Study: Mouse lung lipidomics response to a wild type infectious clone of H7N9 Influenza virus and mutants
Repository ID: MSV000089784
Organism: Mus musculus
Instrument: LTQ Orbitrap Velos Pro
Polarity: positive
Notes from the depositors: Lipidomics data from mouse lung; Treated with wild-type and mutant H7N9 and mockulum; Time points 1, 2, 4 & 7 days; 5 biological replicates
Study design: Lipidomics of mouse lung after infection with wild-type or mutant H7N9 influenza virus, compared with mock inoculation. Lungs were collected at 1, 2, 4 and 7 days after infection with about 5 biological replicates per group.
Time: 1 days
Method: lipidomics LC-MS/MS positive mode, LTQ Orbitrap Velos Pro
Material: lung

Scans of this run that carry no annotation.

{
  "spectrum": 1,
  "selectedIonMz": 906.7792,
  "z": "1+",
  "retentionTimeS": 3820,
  "mz_values": [577.5566,589.5168,615.5198,626.5078,633.5151,747.6371,788.7079,843.7059,871.7816,888.7618],
  "intensity_values": [44,31,45,18,21,21,30,32,100,40]
}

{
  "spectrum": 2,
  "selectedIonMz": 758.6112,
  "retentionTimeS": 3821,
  "mz_values": [183.9973,364.2458,367.3040,390.2657,392.2745,395.3338,420.2878,503.0863,740.6587,741.6090],
  "intensity_values": [20,46,26,17,100,18,45,16,32,39]
}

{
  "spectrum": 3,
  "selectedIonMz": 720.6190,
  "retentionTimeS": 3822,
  "mz_values": [184.0741,421.3777,422.1024,423.3697,435.3910,587.5737,601.5870,602.2687,685.6538,703.6323],
  "intensity_values": [8,65,4,59,10,14,100,4,10,71]
}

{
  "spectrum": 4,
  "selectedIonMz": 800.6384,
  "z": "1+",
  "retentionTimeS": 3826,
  "mz_values": [184.0155,518.3826,536.3972,543.4406,544.4319,562.4296,577.5529,659.6296,781.6853,782.7083],
  "intensity_values": [12,51,56,14,100,36,87,17,11,14]
}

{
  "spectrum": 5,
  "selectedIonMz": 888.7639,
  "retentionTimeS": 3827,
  "mz_values": [569.4946,573.5015,575.5977,589.5191,601.5675,617.5377,825.7495,829.5726,843.7806,870.7872],
  "intensity_values": [6,6,10,8,4,4,100,19,15,17]
}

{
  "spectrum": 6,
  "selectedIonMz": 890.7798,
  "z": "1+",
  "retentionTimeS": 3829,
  "mz_values": [545.4888,547.5083,571.5259,573.5116,575.5009,599.5100,809.7543,827.7205,828.4714,872.8157],
  "intensity_values": [5,18,3,55,6,6,6,100,4,9]
}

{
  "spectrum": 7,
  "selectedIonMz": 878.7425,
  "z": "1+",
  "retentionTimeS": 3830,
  "mz_values": [577.5165,595.5014,596.5034,597.5042,598.5048,737.6443,815.7169,827.7577,843.7655,860.7571],
  "intensity_values": [32,26,24,34,32,100,19,25,26,38]
}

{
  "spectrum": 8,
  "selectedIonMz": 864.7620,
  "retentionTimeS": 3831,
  "mz_values": [521.5128,545.5269,547.5348,549.5499,573.5677,575.5535,801.7612,805.6587,846.7689,864.7738],
  "intensity_values": [20,37,71,26,28,17,100,22,14,60]
}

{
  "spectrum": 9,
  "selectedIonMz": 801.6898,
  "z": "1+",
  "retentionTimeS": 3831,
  "mz_values": [184.0180,184.9858,545.4859,546.4892,573.5505,574.6151,661.7035,759.5853,783.7924,784.7344],
  "intensity_values": [78,11,23,18,14,10,100,14,11,29]
}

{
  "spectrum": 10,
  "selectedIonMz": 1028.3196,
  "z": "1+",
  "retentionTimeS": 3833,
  "mz_values": [149.0449,163.0608,223.0632,225.0426,237.0790,238.0795,239.0757,281.0468,311.0982,312.1006],
  "intensity_values": [2,3,4,3,100,22,16,3,8,3]
}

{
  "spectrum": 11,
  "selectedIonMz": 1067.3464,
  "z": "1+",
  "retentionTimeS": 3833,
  "mz_values": [460.5079,714.3071,735.6486,759.6251,909.8988,927.6356,1009.0447,1011.5581,1012.7035,1033.3511],
  "intensity_values": [30,26,39,40,30,40,61,26,100,32]
}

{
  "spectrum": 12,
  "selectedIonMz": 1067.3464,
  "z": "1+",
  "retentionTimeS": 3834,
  "mz_values": [635.6272,757.5868,843.4520,926.9478,955.5887,970.8672,1011.7643,1022.1987,1048.9060,1050.1354],
  "intensity_values": [31,44,26,24,23,23,80,22,100,39]
}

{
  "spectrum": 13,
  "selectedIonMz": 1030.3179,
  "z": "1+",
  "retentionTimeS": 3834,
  "mz_values": [163.0603,223.0645,225.0620,237.0793,238.0800,239.0758,240.0743,311.0979,699.6071,777.2801],
  "intensity_values": [3,12,6,100,37,34,5,4,3,3]
}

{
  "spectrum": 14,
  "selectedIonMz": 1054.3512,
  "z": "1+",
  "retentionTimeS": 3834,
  "mz_values": [342.0701,356.1355,402.2953,404.0224,430.2114,503.1575,504.1750,934.8728,976.6837,978.2793],
  "intensity_values": [11,9,17,8,11,14,16,8,10,100]
}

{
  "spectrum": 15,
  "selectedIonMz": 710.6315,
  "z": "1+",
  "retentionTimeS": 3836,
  "mz_values": [409.2814,437.3689,438.4465,439.4471,548.5844,549.4937,664.5306,665.4640,692.6172,693.7300],
  "intensity_values": [13,21,59,23,20,27,20,100,13,21]
}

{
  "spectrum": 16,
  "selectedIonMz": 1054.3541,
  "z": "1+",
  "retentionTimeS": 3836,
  "mz_values": [402.2725,403.2896,503.1087,738.7286,772.6191,976.1028,977.3024,994.1328,995.0842,1035.9460],
  "intensity_values": [32,9,16,7,14,11,100,14,11,20]
}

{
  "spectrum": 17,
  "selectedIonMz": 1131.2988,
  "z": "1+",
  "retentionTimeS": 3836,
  "mz_values": [266.9933,341.0118,355.0989,371.1584,372.1055,373.0669,429.1256,431.1913,445.1973,447.1566],
  "intensity_values": [47,36,94,100,36,40,66,44,89,59]
}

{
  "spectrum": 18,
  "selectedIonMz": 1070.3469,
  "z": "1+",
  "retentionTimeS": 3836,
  "mz_values": [281.0938,341.0413,355.1366,371.1624,429.0646,445.1896,518.4579,519.1407,786.6534,963.1860],
  "intensity_values": [28,55,61,99,38,100,21,31,25,23]
}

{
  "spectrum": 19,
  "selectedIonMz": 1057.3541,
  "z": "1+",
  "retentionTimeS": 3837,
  "mz_values": [281.1130,649.6924,650.9099,651.6266,652.6886,677.6469,980.3284,1008.3210,1039.3704,1040.1036],
  "intensity_values": [13,100,21,77,13,24,94,12,21,31]
}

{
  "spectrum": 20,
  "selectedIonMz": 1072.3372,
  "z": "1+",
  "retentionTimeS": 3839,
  "mz_values": [266.9498,282.0724,340.9914,355.0482,357.1828,371.1067,429.1517,431.0784,445.1102,446.1151],
  "intensity_values": [46,39,64,65,43,99,75,49,100,51]
}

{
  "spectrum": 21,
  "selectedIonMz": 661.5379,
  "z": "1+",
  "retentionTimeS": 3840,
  "mz_values": [383.3188,405.3062,433.3411,545.5117,551.5621,573.5034,574.2831,601.5458,661.5468],
  "intensity_values": [10,59,2,2,19,68,3,1,100]
}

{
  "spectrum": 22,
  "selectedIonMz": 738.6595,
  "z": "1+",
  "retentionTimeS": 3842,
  "mz_values": [378.2730,481.3134,482.3734,614.6545,621.5426,622.5385,650.6268,693.5179,720.6644,721.5929],
  "intensity_values": [45,76,43,59,56,70,44,56,100,49]
}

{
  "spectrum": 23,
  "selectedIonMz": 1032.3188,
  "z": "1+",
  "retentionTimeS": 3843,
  "mz_values": [164.8560,237.0791,238.0797,239.0755,240.0769,282.2802,288.0671,313.0965,685.3441,1002.0370],
  "intensity_values": [7,100,54,69,26,7,6,9,7,6]
}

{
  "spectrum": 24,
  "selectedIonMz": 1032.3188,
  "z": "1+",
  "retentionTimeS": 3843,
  "mz_values": [237.0444,238.0207,239.0422,624.5320,651.6162,652.6886,981.5922,983.2170,983.9408],
  "intensity_values": [3,2,3,2,5,12,3,100,4]
}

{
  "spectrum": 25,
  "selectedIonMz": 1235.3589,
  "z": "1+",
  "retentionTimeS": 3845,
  "mz_values": [429.1031,430.1528,503.2736,529.5286,600.9854,927.4811,1170.9922,1185.0204,1187.3158,1201.4370],
  "intensity_values": [44,27,12,14,13,18,17,19,100,50]
}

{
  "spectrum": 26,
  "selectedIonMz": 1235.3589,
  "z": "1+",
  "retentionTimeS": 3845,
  "mz_values": [251.9340,325.0891,341.9738,355.0821,371.1121,415.4062,429.2119,982.0272,1186.2769,1200.0828],
  "intensity_values": [7,10,7,22,9,7,9,12,100,13]
}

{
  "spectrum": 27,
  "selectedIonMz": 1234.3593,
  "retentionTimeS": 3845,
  "mz_values": [267.1562,371.2162,429.1844,503.0531,651.3436,1064.1250,1184.9396,1185.7747,1189.4719,1202.5193],
  "intensity_values": [7,21,18,25,9,11,100,17,8,9]
}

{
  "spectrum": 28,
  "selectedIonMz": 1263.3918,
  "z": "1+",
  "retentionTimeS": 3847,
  "mz_values": [281.1100,355.0951,356.1498,357.0852,429.1051,430.1644,431.0361,503.2661,505.1412,1201.4540],
  "intensity_values": [42,36,43,33,100,44,34,44,45,37]
}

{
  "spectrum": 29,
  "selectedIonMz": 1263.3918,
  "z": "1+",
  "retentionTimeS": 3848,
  "mz_values": [281.0865,341.0503,355.1194,355.9870,371.0804,429.0563,430.3311,503.0272,1184.9330,1199.3090],
  "intensity_values": [47,55,95,74,45,100,44,82,41,33]
}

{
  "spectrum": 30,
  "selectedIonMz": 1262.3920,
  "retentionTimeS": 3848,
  "mz_values": [281.0616,341.1287,355.2016,371.0527,429.0675,502.0844,503.0930,1185.4059,1198.7141,1199.4401],
  "intensity_values": [41,45,69,12,100,12,66,24,21,49]
}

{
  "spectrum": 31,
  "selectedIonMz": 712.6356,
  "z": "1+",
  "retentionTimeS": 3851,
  "mz_values": [411.3134,425.4040,426.4388,439.4057,440.4231,459.3530,579.4575,607.6052,694.6008,695.6577],
  "intensity_values": [42,100,92,66,36,33,98,36,51,50]
}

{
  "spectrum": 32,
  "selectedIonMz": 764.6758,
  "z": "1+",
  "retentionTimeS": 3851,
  "mz_values": [183.9979,185.0175,579.6633,623.5500,640.6291,648.6449,665.5592,719.4342,746.6229,747.6895],
  "intensity_values": [35,6,5,29,100,6,5,16,6,7]
}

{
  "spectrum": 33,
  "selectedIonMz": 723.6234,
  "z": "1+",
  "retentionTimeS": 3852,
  "mz_values": [361.2394,364.2877,409.3403,468.2799,577.7740,591.6504,623.4945,679.5089,681.5778,706.5879],
  "intensity_values": [25,100,9,7,5,32,13,26,20,27]
}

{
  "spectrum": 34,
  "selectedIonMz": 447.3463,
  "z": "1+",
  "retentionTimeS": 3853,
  "mz_values": [85.1125,99.1088,141.0415,148.9891,289.1128,307.1691,431.1180],
  "intensity_values": [15,14,63,5,100,28,16]
}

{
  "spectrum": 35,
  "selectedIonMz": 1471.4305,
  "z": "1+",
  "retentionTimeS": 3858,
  "mz_values": [355.1179,503.1197,575.4535,599.8679,871.5649,873.4991],
  "intensity_values": [7,8,5,44,6,100]
}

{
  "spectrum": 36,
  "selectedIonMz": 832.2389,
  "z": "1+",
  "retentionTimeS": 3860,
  "mz_values": [149.0450,221.0845,225.0431,239.0950,281.0515,285.0099,299.0621,355.0702,359.0290,415.0371],
  "intensity_values": [34,40,18,18,34,26,41,100,25,20]
}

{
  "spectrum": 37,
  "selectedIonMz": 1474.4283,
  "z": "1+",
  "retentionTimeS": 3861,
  "mz_values": [599.6340,601.6057,847.6266,853.4771,873.6526,875.4661,876.3879,1379.5898,1418.8860,1456.1082],
  "intensity_values": [10,27,9,14,100,53,10,11,39,11]
}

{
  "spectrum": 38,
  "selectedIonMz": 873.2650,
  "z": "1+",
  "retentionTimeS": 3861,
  "mz_values": [573.5269,577.6434,591.6289,599.6461,616.6080,617.5771,813.7932,814.6943,854.6852,855.7190],
  "intensity_values": [42,42,42,87,73,70,51,47,100,50]
}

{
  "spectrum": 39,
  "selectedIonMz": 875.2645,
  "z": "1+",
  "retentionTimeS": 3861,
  "mz_values": [506.3869,575.6195,601.6122,603.5784,733.6385,734.7001,751.6615,831.6967,832.7168,857.5031],
  "intensity_values": [11,25,18,12,100,57,11,71,59,22]
}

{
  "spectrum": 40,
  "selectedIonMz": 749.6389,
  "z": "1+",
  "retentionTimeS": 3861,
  "mz_values": [124.9999,184.0732,185.0767],
  "intensity_values": [2,100,12]
}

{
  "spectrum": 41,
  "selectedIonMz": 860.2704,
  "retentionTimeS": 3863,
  "mz_values": [355.1384,547.5339,559.4590,560.4840,589.5909,603.5186,801.6816,841.8942,842.8965,843.8591],
  "intensity_values": [50,33,43,41,89,72,69,33,100,47]
}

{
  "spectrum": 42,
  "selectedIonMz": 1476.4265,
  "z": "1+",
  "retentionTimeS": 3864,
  "mz_values": [600.5677,602.6783,676.7708,873.6499,874.5717,875.5659,876.6130,877.5819,902.4388,1416.2777],
  "intensity_values": [28,59,11,72,61,100,93,33,24,20]
}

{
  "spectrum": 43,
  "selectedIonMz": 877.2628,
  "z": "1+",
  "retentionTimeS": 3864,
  "mz_values": [547.5544,575.4705,577.6244,595.5601,621.6055,735.7944,736.6943,832.8567,833.7136,859.8486],
  "intensity_values": [29,36,33,76,59,73,100,23,35,68]
}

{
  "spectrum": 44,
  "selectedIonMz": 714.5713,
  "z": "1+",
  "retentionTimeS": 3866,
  "mz_values": [431.3534,432.3386,433.3513,457.3586,458.3669,597.5582,598.5411,604.5809,625.5875,626.5650],
  "intensity_values": [80,55,18,29,24,29,49,21,49,100]
}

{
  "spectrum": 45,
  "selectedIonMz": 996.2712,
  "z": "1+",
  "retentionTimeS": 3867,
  "mz_values": [207.0923,237.0480,311.0504,355.0698,371.0784,385.1370,429.0898,445.2088,503.1751,607.2565],
  "intensity_values": [6,100,17,13,11,6,10,8,6,6]
}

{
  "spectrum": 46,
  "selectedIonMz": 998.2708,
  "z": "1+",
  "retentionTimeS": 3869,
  "mz_values": [223.0636,237.0792,238.0798,239.0760,299.0638,311.0976,447.1549,491.4390,575.4750,603.5223],
  "intensity_values": [7,100,26,15,3,6,2,3,3,3]
}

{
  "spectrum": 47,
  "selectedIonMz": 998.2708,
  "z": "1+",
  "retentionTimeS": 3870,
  "mz_values": [237.0327,238.0039,239.0143,281.1002,311.1624,355.0862,357.1422,371.1461,429.1790,445.2231],
  "intensity_values": [100,36,21,7,9,10,8,9,7,7]
}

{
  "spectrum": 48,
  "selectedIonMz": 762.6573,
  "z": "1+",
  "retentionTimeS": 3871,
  "mz_values": [184.0169,185.1336,577.5728,621.6316,663.5417,717.7587,744.7684],
  "intensity_values": [100,4,7,8,9,2,3]
}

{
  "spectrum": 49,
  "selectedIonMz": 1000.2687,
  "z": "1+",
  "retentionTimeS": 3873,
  "mz_values": [181.0749,223.0643,237.0791,238.0799,239.0759,240.0754,312.1046,313.0949,902.8085,954.4283],
  "intensity_values": [4,5,100,35,40,7,4,4,4,4]
}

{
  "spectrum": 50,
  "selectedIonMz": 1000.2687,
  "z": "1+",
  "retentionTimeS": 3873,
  "mz_values": [237.0533,238.0243,239.0282,311.1703,313.1697,357.0978,358.1810,371.3454,447.2385,968.3459],
  "intensity_values": [100,38,71,10,12,9,10,14,9,13]
}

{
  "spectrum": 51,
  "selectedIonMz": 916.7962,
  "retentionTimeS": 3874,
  "mz_values": [571.5170,573.5687,575.5608,597.6079,599.5617,835.8317,853.8191,898.8684],
  "intensity_values": [4,4,4,4,5,2,100,11]
}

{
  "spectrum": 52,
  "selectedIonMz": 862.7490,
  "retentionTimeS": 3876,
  "mz_values": [549.5858,563.5112,575.5318,577.5460,589.5339,590.5186,591.5234,817.7651,827.8093,845.7778],
  "intensity_values": [15,47,98,20,100,15,65,15,15,35]
}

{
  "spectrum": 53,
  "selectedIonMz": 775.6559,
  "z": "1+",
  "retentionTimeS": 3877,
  "mz_values": [183.9923,184.9722,370.1557,549.5739,576.5726,634.6375,652.5757,732.6256,757.8339,758.6920],
  "intensity_values": [100,17,9,9,25,66,13,23,37,16]
}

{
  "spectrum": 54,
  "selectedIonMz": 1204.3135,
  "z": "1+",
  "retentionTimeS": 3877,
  "mz_values": [281.0386,341.0664,355.0243,371.2110,429.1686,445.1944,519.3076,1144.0214,1149.0630,1186.2150],
  "intensity_values": [40,70,79,100,69,87,37,22,15,68]
}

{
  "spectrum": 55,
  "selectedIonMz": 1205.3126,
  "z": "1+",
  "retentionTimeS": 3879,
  "mz_values": [355.1319,371.3389,372.2492,429.1162,430.1307,431.0457,445.2103,446.1600,504.1235,1189.1166],
  "intensity_values": [79,72,59,83,57,100,46,84,46,81]
}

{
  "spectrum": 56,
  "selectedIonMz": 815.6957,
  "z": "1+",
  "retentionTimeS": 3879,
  "mz_values": [184.0397,184.9464,186.0296,559.4641,571.5360,587.6404,630.5894,796.7567,797.7450],
  "intensity_values": [100,12,3,7,3,2,7,5,20]
}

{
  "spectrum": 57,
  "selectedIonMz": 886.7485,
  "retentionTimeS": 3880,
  "mz_values": [573.5587,575.5591,587.5424,589.5573,591.5685,599.5479,615.5647,841.6760,851.7754,869.7836],
  "intensity_values": [53,16,22,90,19,24,74,39,10,100]
}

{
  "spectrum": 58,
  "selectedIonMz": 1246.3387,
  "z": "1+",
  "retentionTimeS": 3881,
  "mz_values": [363.3723,823.8444,974.8385,990.9332,1057.5579,1084.2393,1160.9050,1186.0620,1187.9064,1228.3627],
  "intensity_values": [30,38,45,32,60,40,38,38,31,100]
}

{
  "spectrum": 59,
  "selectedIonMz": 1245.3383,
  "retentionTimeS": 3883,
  "mz_values": [454.3507,468.3376,640.1165,960.9248,978.2188,1030.6786,1146.9771,1210.1334,1213.2725,1227.5448],
  "intensity_values": [48,41,66,61,43,38,44,100,40,41]
}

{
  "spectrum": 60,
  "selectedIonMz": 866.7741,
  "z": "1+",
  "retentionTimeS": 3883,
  "mz_values": [124.9998,184.0732,549.4870,611.4657],
  "intensity_values": [3,100,2,3]
}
